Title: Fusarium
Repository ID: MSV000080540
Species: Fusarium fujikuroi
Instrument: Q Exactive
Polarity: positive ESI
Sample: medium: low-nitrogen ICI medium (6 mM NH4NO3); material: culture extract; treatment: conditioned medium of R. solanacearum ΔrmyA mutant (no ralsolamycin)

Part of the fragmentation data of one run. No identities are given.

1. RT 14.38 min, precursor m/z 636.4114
strong (>30%): 117.0550 528.3320 529.3356
medium (5-30%): 174.0762 192.0870 319.2413 337.2522 338.2564 355.2627 366.2793 412.2841 486.3225 530.3378
weak (<5%): 59.0502 87.0449 356.2666 384.2908 510.3213

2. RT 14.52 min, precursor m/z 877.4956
strong (>30%): 134.0969 246.1489
medium (5-30%): 135.1003 218.1542 247.1526 346.2009
weak (<5%): 219.1573 244.1330

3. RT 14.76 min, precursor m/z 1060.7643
strong (>30%): 335.2370 353.2475 425.3048 443.3156 515.3732
medium (5-30%): 336.2399 354.2511 371.2581 372.2604 426.3083 444.3187 497.3627 516.3766 626.4018
weak (<5%): 127.0756 317.2255

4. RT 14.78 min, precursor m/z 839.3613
strong (>30%): 405.0580
medium (5-30%): 135.0809 397.2716 406.0611 457.2922 458.2938
weak (<5%): 73.0295 86.0610 227.0840

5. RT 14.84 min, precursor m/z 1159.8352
strong (>30%): 335.2370 466.3314 467.3348 484.3419
medium (5-30%): 132.1024 227.1434 317.2266 336.2403 353.2476 384.2534 392.2580 410.2665 425.3024 485.3458 502.3528 556.4003 557.4051 614.4029

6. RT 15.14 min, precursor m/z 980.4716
strong (>30%): 135.0808 209.1175 227.0833
medium (5-30%): 136.0842 173.0964 228.0863 229.0800 325.1800 326.1819 493.2586 511.2249 614.4027 615.4038
weak (<5%): 107.0494 191.1073 210.1209 494.2607

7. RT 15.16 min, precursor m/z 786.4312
strong (>30%): 134.0968
medium (5-30%): 135.1001 184.0736 218.1540 244.1332 246.1488 405.0576
weak (<5%): 219.1578 247.1519 346.2015

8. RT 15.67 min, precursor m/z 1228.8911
strong (>30%): 146.1178 335.2370 480.3470 498.3576
medium (5-30%): 227.1432 317.2266 336.2401 353.2474 392.2590 398.2690 410.2682 481.3505 499.3611 516.3681 570.4155
weak (<5%): 253.1583 517.3713 571.4190

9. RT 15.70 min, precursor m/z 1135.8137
strong (>30%): 146.1179 335.2372 480.3474 481.3508 498.3575 499.3608
medium (5-30%): 227.1430 317.2271 336.2404 353.2468 392.2550 398.2703 410.2673 516.3669 570.4158 628.4189 629.4196
weak (<5%): 253.1586

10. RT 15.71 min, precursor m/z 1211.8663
strong (>30%): 146.1178 335.2371 480.3478 498.3573
medium (5-30%): 227.1434 253.1584 317.2259 336.2401 353.2481 392.2567 410.2677 481.3505 499.3601
weak (<5%): 209.1329 228.1594 605.5457 628.4120

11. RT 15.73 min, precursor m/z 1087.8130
strong (>30%): 146.1178 335.2370 480.3473 481.3510 498.3580 499.3611 628.4177
medium (5-30%): 76.0401 317.2271 336.2405 353.2494 392.2570 398.2682 410.2683 516.3702 570.4146 571.4160 629.4220

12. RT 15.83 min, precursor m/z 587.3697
strong (>30%): 409.2848 427.2954 428.2986
medium (5-30%): 410.2888 469.3038 515.3116 587.3732
weak (<5%): 243.1854 335.2375 429.3021 516.3159

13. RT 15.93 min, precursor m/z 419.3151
strong (>30%): 57.0710 71.0866 85.1020 149.0236 376.2595
medium (5-30%): 150.0271
weak (<5%): 69.0709 72.0900 86.1053 89.0606 167.0337 171.1376 377.2632

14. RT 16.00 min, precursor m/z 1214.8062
strong (>30%): 121.0652
medium (5-30%): 122.0688 335.2367 353.2475 473.3045 491.3152 492.3184 563.3737
weak (<5%): 371.2578 474.3098 564.3774

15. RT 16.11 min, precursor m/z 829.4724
strong (>30%): 134.0968 244.1332 262.1437
medium (5-30%): 135.1003 234.1488 245.1365 263.1469 264.2684 362.1962
weak (<5%): 86.0608 216.1385 235.1524 280.1539 363.1997 523.2795

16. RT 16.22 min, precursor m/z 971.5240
strong (>30%): 186.2220 971.5234
medium (5-30%): 187.2254 807.4398 808.4425
weak (<5%): 558.3387 642.3603

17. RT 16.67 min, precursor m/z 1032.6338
strong (>30%): 107.9674 485.3235
medium (5-30%): 486.3270 507.3054 508.3094 570.3006 571.3016

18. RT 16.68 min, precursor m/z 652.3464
strong (>30%): 233.1173
medium (5-30%): 163.0389 234.1206 411.2528 429.2636 485.3235
weak (<5%): 486.3268
